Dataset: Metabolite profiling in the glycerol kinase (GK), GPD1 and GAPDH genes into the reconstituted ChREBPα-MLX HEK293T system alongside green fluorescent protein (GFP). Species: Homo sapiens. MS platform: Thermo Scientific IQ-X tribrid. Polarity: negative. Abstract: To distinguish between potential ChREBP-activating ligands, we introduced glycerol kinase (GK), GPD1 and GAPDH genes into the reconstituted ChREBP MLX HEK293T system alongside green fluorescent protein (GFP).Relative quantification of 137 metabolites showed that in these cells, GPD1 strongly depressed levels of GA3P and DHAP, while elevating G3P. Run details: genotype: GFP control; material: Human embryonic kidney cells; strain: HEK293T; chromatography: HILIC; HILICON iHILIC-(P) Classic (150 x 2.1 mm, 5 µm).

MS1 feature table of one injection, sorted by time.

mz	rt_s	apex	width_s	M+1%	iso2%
152.002	235	9.0e4	6	-	-
266.084	235	5.0e4	7	-	-
139.051	235	4.6e4	4	-	-
112.040	235	4.2e4	14	-	-
215.129	235	3.4e4	7	-	-
425.021	235	3.2e4	9	-	-
288.120	235	3.0e4	6	-	-
117.056	235	2.2e4	13	-	-
216.088	235	1.6e4	6	-	-
203.092	235	1.5e4	7	-	-
134.047	236	1.0e5	33	7	-
168.028	236	9.5e4	6	-	-
87.045	236	6.7e4	9	-	-
189.057	236	6.6e4	11	-	-
293.099	236	3.5e4	6	-	-
184.001	236	2.8e4	6	-	-
258.059	236	2.4e4	6	-	-
190.010	236	2.0e4	8	-	-
147.043	236	1.8e4	4	-	-
219.068	236	1.8e4	4	-	-
187.072	236	1.7e4	12	-	-
131.035	236	1.5e4	10	-	-
217.083	238	1.3e5	8	10	-
235.039	238	7.0e4	8	-	-
326.124	239	2.0e5	9	17	-
155.010	239	1.1e5	8	5	-
91.040	239	9.6e4	9	-	-
206.082	239	3.7e4	9	-	-
420.198	239	3.5e4	11	20	-
282.134	239	2.1e4	9	-	-
257.066	239	1.6e4	12	-	-
175.061	241	1.0e5	15	8	-
111.020	241	1.0e5	8	-	-
229.083	241	9.2e4	8	10	-
76.970	241	7.2e4	17	-	-
270.812	241	3.9e4	88	-	-
266.103	241	3.8e4	8	-	-
283.264	241	2.0e4	83	-	-
318.130	241	1.7e4	9	-	-
117.036	241	1.5e4	9	-	-
